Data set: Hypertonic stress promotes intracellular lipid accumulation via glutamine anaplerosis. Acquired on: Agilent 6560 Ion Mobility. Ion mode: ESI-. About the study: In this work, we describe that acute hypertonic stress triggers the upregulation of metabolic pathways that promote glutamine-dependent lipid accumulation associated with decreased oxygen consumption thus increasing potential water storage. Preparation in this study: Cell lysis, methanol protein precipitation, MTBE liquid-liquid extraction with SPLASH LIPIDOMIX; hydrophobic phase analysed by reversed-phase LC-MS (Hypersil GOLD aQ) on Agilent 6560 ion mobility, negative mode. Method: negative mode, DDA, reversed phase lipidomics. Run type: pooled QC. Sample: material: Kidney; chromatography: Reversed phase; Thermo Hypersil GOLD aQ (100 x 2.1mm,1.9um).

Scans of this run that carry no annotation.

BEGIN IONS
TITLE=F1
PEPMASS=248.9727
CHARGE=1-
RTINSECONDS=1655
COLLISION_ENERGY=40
207.961 100
127.898 72
132.885 48
169.067 39
207.221 22
104.943 19
128.005 19
213.768 19
127.082 16
182.962 16
240.818 14
184.232 14
END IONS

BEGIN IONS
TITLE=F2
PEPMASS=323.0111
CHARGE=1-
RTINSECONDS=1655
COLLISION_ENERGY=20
222.985 100
302.988 92
199.000 69
111.047 65
217.237 18
314.384 13
216.987 12
263.161 10
272.111 10
291.722 10
158.978 9
178.108 9
146.141 8
199.050 7
END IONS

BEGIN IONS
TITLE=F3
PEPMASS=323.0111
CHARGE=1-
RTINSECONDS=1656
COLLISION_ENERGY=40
174.163 100
249.962 100
235.848 96
103.905 82
173.961 73
277.876 71
231.956 59
114.106 59
174.958 55
116.105 55
241.201 55
155.977 50
226.811 50
274.940 50
END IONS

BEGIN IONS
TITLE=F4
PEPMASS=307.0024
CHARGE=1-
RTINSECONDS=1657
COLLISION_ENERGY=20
152.996 100
190.993 94
116.995 58
111.007 22
221.042 17
126.996 10
124.005 8
104.104 8
259.086 7
276.077 6
249.907 6
299.848 6
208.825 5
248.272 5
END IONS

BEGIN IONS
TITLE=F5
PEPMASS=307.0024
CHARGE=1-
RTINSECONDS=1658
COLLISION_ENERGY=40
281.085 100
140.882 69
122.138 47
125.940 40
304.131 37
223.976 37
304.016 27
145.193 27
223.795 26
249.808 23
132.993 21
233.786 21
253.149 20
250.165 18
END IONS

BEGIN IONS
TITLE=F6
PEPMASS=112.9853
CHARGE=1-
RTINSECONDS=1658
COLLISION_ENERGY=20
103.725 100
106.014 40
105.495 25
END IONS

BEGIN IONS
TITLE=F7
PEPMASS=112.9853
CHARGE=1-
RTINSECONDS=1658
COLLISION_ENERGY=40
111.819 100
END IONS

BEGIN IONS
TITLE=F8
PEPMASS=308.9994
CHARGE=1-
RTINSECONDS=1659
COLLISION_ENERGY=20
204.990 100
224.991 64
190.995 55
220.983 52
218.001 18
245.769 9
213.178 9
278.317 9
242.217 7
134.945 7
280.888 6
243.208 6
117.861 5
255.300 5
END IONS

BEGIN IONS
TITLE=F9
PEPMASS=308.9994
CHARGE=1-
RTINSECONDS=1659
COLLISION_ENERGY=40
250.304 100
118.993 64
271.171 21
239.869 16
100.005 13
205.169 11
259.797 11
218.213 10
110.923 10
133.001 9
235.101 9
105.122 9
194.058 9
148.958 8
END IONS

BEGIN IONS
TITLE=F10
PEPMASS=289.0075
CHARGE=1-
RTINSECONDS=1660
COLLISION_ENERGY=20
267.201 100
277.928 25
249.270 10
239.062 9
130.142 8
238.182 8
237.763 8
240.920 8
192.796 8
274.980 7
244.234 7
134.900 7
112.928 7
279.228 6
END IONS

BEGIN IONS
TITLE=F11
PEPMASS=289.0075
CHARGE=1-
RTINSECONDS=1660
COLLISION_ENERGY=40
116.999 100
102.999 97
180.988 69
126.003 15
281.849 11
112.142 11
253.088 11
153.809 10
269.759 9
156.129 9
266.156 7
187.204 7
125.060 6
278.265 6
END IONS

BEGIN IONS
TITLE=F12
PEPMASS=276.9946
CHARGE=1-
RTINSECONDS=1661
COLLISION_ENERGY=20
228.985 100
149.000 82
236.991 68
221.186 35
229.005 28
188.773 28
168.985 22
252.011 22
193.077 20
260.896 20
134.062 19
135.871 18
233.775 16
132.113 16
END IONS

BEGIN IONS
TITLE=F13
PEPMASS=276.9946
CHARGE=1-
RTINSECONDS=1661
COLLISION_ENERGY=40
140.995 100
116.079 52
144.988 18
116.094 11
141.869 8
116.847 6
190.232 6
160.953 5
210.254 5
102.120 5
199.241 4
143.122 4
105.067 4
155.887 4
END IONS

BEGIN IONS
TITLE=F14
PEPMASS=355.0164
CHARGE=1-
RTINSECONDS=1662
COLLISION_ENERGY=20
158.983 100
140.997 56
231.003 33
135.006 27
197.030 25
349.743 15
155.186 8
256.885 8
236.879 7
230.930 7
218.038 7
338.693 6
332.661 6
301.331 6
END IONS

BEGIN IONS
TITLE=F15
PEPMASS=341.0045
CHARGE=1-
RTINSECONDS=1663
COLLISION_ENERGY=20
241.014 100
216.989 85
243.067 70
254.991 39
191.166 37
243.196 34
277.807 17
146.057 11
118.833 10
122.123 10
298.020 9
325.710 9
208.092 9
103.951 9
END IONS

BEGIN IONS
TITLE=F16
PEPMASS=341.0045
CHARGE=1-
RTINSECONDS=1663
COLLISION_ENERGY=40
121.065 100
109.030 84
323.356 24
166.998 18
326.166 13
189.140 11
286.773 8
221.000 7
319.006 6
169.040 6
121.107 6
170.807 6
142.856 6
290.003 5
END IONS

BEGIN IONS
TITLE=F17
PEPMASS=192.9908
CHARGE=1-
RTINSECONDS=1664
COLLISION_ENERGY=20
145.071 100
100.950 59
190.943 44
171.790 41
149.931 34
132.152 27
101.944 22
170.113 22
145.180 19
156.877 17
127.966 14
176.885 14
140.180 12
109.846 12
END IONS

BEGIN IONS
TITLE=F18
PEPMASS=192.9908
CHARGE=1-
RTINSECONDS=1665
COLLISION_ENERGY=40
122.862 100
177.043 31
171.175 31
179.172 28
182.830 26
153.981 26
147.142 22
165.801 20
138.903 17
170.916 15
110.145 15
130.912 15
104.043 14
168.922 13
END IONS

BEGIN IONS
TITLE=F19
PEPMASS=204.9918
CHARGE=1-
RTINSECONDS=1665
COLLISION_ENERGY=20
154.989 100
141.117 80
165.010 18
108.097 10
189.117 8
148.863 6
182.891 6
161.173 5
126.111 5
173.851 4
183.781 4
159.162 4
108.857 4
108.962 4
END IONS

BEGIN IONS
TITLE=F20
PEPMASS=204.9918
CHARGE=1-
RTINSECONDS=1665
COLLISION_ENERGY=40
162.048 100
104.001 77
175.916 64
167.844 58
147.084 54
158.859 53
174.870 49
156.155 38
131.985 33
179.084 33
127.130 25
160.094 24
184.800 24
END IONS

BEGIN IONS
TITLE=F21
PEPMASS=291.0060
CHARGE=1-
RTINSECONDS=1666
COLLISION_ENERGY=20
284.112 100
269.228 74
165.814 72
260.778 66
129.140 58
155.972 55
120.038 52
283.919 48
139.014 46
122.119 44
202.973 41
131.897 41
288.136 40
126.116 40
END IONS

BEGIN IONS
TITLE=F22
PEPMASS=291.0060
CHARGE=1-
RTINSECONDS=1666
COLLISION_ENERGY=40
116.996 100
274.272 39
174.998 28
186.996 15
262.719 6
120.068 4
283.280 4
110.993 4
149.846 4
172.205 4
118.122 3
141.939 3
233.074 3
176.059 3
END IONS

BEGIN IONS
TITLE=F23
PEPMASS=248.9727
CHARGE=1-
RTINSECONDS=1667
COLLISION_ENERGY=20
181.844 100
129.916 79
175.050 78
204.994 78
160.190 69
103.860 51
116.109 49
END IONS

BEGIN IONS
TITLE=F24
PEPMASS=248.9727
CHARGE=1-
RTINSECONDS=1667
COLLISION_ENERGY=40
234.753 100
159.123 77
164.973 77
127.950 67
END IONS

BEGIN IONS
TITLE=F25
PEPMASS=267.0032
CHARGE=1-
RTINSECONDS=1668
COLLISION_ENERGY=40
180.781 100
218.835 76
100.889 75
153.994 69
123.147 63
244.234 63
231.971 63
162.000 62
210.890 56
249.823 50
168.794 47
183.154 46
218.876 45
170.925 44
END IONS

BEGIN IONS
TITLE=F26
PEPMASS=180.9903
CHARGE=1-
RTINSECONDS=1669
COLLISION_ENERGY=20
132.021 100
125.979 79
103.926 57
167.920 32
109.104 32
173.800 25
134.909 23
143.922 22
168.101 22
154.029 19
117.096 19
176.881 16
113.046 16
142.026 16
END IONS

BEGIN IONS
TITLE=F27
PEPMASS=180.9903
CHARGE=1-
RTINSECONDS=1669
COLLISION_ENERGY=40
156.933 100
106.114 76
152.132 57
166.195 56
115.126 52
104.058 50
140.906 44
121.042 44
176.169 44
102.130 38
132.053 32
150.140 31
171.089 31
178.150 31
END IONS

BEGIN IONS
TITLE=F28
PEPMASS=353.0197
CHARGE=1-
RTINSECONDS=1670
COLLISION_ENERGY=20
186.009 100
111.010 79
207.997 40
333.062 38
145.160 33
144.156 17
234.291 16
334.942 16
108.147 15
240.063 14
207.185 12
206.036 11
278.920 11
178.071 8
END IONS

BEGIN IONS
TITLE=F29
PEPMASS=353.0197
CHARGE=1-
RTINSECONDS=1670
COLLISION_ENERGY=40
178.989 100
131.928 83
296.761 73
179.917 46
254.049 38
204.955 37
183.965 34
169.112 32
174.136 32
331.875 30
301.035 30
122.915 27
344.909 27
116.027 26
END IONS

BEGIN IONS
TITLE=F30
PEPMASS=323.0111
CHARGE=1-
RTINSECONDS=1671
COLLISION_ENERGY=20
178.987 100
146.988 96
192.990 95
232.980 68
185.991 53
128.997 51
142.993 47
198.994 40
191.011 38
216.978 29
308.299 13
186.020 9
286.961 9
312.034 6
END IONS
